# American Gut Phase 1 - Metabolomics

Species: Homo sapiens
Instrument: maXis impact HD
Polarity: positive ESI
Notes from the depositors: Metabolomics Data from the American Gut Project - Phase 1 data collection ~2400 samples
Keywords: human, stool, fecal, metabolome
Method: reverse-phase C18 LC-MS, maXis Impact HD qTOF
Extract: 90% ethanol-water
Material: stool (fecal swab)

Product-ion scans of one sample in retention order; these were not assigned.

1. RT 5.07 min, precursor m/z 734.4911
strong (>30%): 171.1389 734.4883
medium (5-30%): 89.0597 133.0850 172.1410 717.4778
weak (<5%): 177.1149 343.1276 593.2891 673.3098

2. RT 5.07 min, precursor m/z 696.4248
strong (>30%): 696.4217
medium (5-30%): 117.0720 365.2277
weak (<5%): 171.1451 193.1264 254.1291 315.1987 381.1956 517.2345 647.1886

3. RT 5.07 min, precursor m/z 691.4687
strong (>30%): 171.1380
medium (5-30%): 133.0847 172.1409 221.1404 673.4311 691.4725
weak (<5%): 87.0443 215.1693 647.2964 674.4218

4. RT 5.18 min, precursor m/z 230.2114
strong (>30%): 202.2182 230.2133
medium (5-30%): 142.9904 169.1602 171.1199 172.9796 174.1080 203.0761 212.2002 214.0693

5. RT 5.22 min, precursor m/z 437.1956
strong (>30%): 107.0832 212.1609 246.8781 405.1591 408.1463 412.0987 416.1817 420.2513 423.1773 424.1763

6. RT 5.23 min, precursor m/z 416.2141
strong (>30%): 119.0857
medium (5-30%): 120.0889 135.0801 281.1416
weak (<5%): 91.0566 147.0734 161.1329 221.1693 277.0106 373.1415

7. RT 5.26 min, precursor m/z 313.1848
strong (>30%): 131.0866 159.0112 313.1876
medium (5-30%): 91.0554 95.0841 171.0129 237.0548 295.2246 306.2358 311.2200

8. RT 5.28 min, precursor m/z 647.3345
strong (>30%): 335.1651
medium (5-30%): 225.0128 229.2223 261.2309 321.1396 336.1766 353.1767 445.3298 644.0114 647.3403

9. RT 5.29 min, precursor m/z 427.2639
strong (>30%): 285.2420
medium (5-30%): 216.0604 254.2489 286.2460 365.2081 408.2473 425.2133 427.2643
weak (<5%): 198.0522 409.2619

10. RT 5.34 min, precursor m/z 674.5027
strong (>30%): 117.0920 175.1330 657.4813 674.5095
medium (5-30%): 131.0671 185.0963 215.1294 233.1802 291.2132 515.3044

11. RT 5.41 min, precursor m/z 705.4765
strong (>30%): 357.2805 358.2820
medium (5-30%): 163.1485 215.1825 247.1694 281.1892 337.2522 355.2650 373.2767 375.2884

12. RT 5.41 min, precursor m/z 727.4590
strong (>30%): 413.2660 415.2790
medium (5-30%): 357.2766 414.2743 416.2830 433.2929 545.2717 605.2946 724.3183 725.3425

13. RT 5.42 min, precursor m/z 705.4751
strong (>30%): 355.2640 357.2785 373.2762
medium (5-30%): 199.1487 243.1716 337.2519 356.2642 358.2829 374.2765 375.2920

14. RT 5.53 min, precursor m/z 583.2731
strong (>30%): 581.2917 583.2771
medium (5-30%): 201.1637 401.2306 461.2547 463.2271 521.2690 522.2797 523.2507 558.0235

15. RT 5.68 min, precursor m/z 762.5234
strong (>30%): 199.1695 762.5284
medium (5-30%): 133.0821 147.1135 200.1735 204.0869 331.2467 419.1790 451.1940 685.3558

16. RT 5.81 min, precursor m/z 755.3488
strong (>30%): 693.3478 753.3674 755.3483
medium (5-30%): 573.3030 633.3297 635.3143 694.3491 695.3255 696.3304 753.4940

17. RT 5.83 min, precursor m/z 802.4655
strong (>30%): 433.2329 476.2732
medium (5-30%): 131.0727 157.1009 313.2745 415.2197 434.2361 454.2892 477.2719 798.5487

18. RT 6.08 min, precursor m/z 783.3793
strong (>30%): 781.4012 783.3792
medium (5-30%): 133.0879 483.2726 541.3185 721.3782 722.3800 723.3585 779.3888 780.3961

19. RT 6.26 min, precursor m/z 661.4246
strong (>30%): 133.0858 227.2009 658.4734 658.9186 659.4240
medium (5-30%): 89.0592 177.1125 228.2041 659.4764 659.9218

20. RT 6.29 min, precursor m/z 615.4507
strong (>30%): 227.2008
medium (5-30%): 89.0594 133.0858 177.1117 228.2045 597.4213 615.4511
weak (<5%): 221.1380 247.2065 598.4246

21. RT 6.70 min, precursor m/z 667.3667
strong (>30%): 667.3687
medium (5-30%): 487.2994 547.3281 607.3489 665.3881
weak (<5%): 89.0587 427.2809 548.3282 608.3441 664.3868

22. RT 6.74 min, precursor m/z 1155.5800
strong (>30%): 1095.5500 1153.5792
medium (5-30%): 622.0326 856.4457 973.5148 1033.5233 1035.5276 1036.5194 1093.5784 1096.5403

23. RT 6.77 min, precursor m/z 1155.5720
strong (>30%): 1153.5901 1155.5597
medium (5-30%): 199.1474 855.4580 975.4899 1035.5090 1093.5548 1095.5408 1096.5280 1151.6243

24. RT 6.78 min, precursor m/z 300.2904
strong (>30%): 300.2929
medium (5-30%): 85.1031 109.1032 123.1149 189.0871 239.2435 254.2546 258.2836 282.2721 298.3563

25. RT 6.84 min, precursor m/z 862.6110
strong (>30%): 255.2315 862.6124
medium (5-30%): 89.0582 133.0850 177.1134 256.2363
weak (<5%): 124.0821 257.2367 846.5839 859.4902

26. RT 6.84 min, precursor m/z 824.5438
strong (>30%): 824.5440
weak (<5%): 133.0852 255.2359 257.2402 763.3887 765.4456 769.4302 820.5986 821.4915 822.5226

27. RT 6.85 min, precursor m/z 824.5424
strong (>30%): 824.5433
weak (<5%): 133.0884 177.1125 255.2325 256.2369 595.3348 763.3967 820.6005 821.5075 821.5945

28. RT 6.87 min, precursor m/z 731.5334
strong (>30%): 255.2320
medium (5-30%): 89.0589 133.0850 256.2353 713.5054 731.5367
weak (<5%): 177.1130 257.2372 311.2721 714.5063

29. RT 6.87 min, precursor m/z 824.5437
strong (>30%): 824.5431
medium (5-30%): 255.2317
weak (<5%): 89.0598 133.0855 256.2375 257.2397 583.3293 595.3238 820.5974 821.4856

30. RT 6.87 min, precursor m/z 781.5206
strong (>30%): 779.5128
medium (5-30%): 781.5203
weak (<5%): 551.3082
